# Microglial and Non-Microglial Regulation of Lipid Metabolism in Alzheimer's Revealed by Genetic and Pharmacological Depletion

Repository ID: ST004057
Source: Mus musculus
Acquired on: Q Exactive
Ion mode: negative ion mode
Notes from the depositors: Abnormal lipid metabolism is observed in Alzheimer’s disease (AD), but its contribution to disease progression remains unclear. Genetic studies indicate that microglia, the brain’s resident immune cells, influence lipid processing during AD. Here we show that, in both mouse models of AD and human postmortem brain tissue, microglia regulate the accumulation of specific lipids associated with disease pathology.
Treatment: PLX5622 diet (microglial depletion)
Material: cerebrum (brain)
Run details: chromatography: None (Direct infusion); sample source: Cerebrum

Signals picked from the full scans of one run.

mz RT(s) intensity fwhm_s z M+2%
886.605 220 5.7e3 5 - -
979.513 220 6.5e3 2 - -
866.544 220 6.4e3 2 - -
959.784 220 6.0e3 3 - -
766.434 220 5.0e3 3 - -
581.432 221 5.9e3 3 - -
810.979 221 5.8e3 5 - -
610.449 221 4.0e3 4 - -
954.923 222 6.0e3 6 - -
654.961 223 7.6e3 13 - -
661.956 223 5.9e3 9 - -
688.947 223 5.6e3 5 - -
808.946 223 5.0e3 4 - -
777.944 223 4.7e3 5 - -
948.840 223 1.7e4 3 - -
580.961 223 1.4e4 5 - -
552.973 223 1.2e4 18 - -
725.935 223 1.2e4 2 - -
749.992 223 1.1e4 8 - -
754.955 223 1.0e4 6 - -
759.938 223 9.6e3 5 - -
721.860 223 9.0e3 4 - -
680.955 223 9.0e3 4 - -
640.945 223 8.7e3 15 - -
825.929 223 8.6e3 11 - -
575.945 223 8.4e3 4 - -
984.936 223 7.9e3 6 - -
740.939 223 7.6e3 8 - -
763.003 223 7.6e3 15 - -
800.864 223 7.5e3 9 - -
724.945 223 7.4e3 9 - -
724.965 223 7.3e3 2 - -
769.958 223 7.2e3 9 - -
852.952 223 7.2e3 4 - -
642.961 223 7.1e3 10 - -
956.921 223 6.8e3 5 - -
656.941 223 6.5e3 13 - -
790.955 223 6.4e3 3 - -
560.452 223 6.3e3 9 - -
736.984 223 6.3e3 7 - -
714.965 223 6.1e3 5 - -
774.960 223 5.3e3 4 - -
884.942 223 5.3e3 6 - -
625.942 223 5.3e3 12 - -
758.950 223 4.6e3 4 - -
554.952 224 5.0e3 4 - -
667.050 225 4.6e3 5 - -
890.929 226 6.3e3 7 - -
866.855 226 6.2e3 6 - -
943.929 226 6.0e3 4 - -
721.281 226 6.0e3 4 - -
671.960 226 5.2e3 7 - -
794.967 226 4.9e3 6 - -
643.111 226 4.8e3 13 - -
585.051 226 4.6e3 13 - -
619.012 226 4.3e3 4 - -
711.952 226 4.1e3 7 - -
695.957 226 4.1e3 5 - -
834.619 227 1.3e4 4 - -
620.417 227 1.1e4 2 - -
907.635 227 7.9e3 5 - -
905.619 227 7.4e3 5 - -
686.995 227 6.7e3 16 - -
842.526 227 5.4e3 5 - -
868.560 227 4.9e3 3 - -
635.339 227 4.5e3 4 - -
664.425 227 4.1e3 5 - -
959.788 227 6.0e3 9 - -
753.079 227 5.8e3 14 - -
891.640 228 6.1e3 9 - -
979.514 228 5.5e3 6 - -
766.434 228 5.2e3 10 - -
805.955 229 5.2e3 11 - -
923.452 229 4.1e3 5 - -
899.206 230 5.3e3 3 - -
780.528 230 5.1e3 4 - -
629.489 230 4.3e3 5 - -
777.019 230 3.9e3 5 - -
695.020 231 1.0e4 7 - -
782.487 231 6.5e3 7 - -
794.967 231 5.2e3 4 - -
777.561 231 4.9e3 9 - -
854.845 231 4.8e3 5 - -
708.953 231 4.7e3 7 - -
798.442 231 4.6e3 4 - -
841.499 231 4.3e3 4 - -
567.103 231 4.2e3 3 - -
986.887 231 3.5e3 5 - -
943.800 231 6.5e3 8 - -
874.836 231 6.3e3 14 - -
811.946 231 5.9e3 16 - -
949.504 231 4.8e3 4 - -
835.623 231 3.9e3 4 - -
581.432 232 4.9e3 8 - -
749.492 232 3.3e3 5 - -
741.166 232 3.5e3 3 - -
777.944 233 3.8e3 6 - -
705.103 233 4.7e3 3 - -
952.928 234 4.9e3 2 - -
950.970 234 5.5e3 6 - -
575.945 234 3.9e3 5 - -
653.034 235 6.1e3 3 - -
922.850 235 5.4e3 6 - -
842.524 235 7.9e3 4 - -
771.529 235 7.1e3 13 - -
828.510 235 6.2e3 10 - -
855.462 235 6.0e3 7 - -
894.444 235 5.6e3 3 - -
682.358 235 4.6e3 14 - -
729.042 235 4.5e3 4 - -
845.644 236 5.3e3 4 - -
661.955 236 4.6e3 5 - -
884.978 236 4.2e3 8 - -
984.935 236 3.9e3 5 - -
566.440 237 4.2e3 3 - -
808.510 238 1.6e4 2 1 -
749.992 238 1.6e4 3 - -
820.510 238 1.5e4 5 - -
806.495 238 1.3e4 2 - -
665.437 238 8.3e3 4 - -
560.452 238 8.1e3 6 - -
735.977 238 8.1e3 3 - -
986.782 238 8.0e3 6 - -
761.993 238 7.7e3 6 - -
736.438 238 5.9e3 3 - -
812.938 238 5.8e3 5 - -
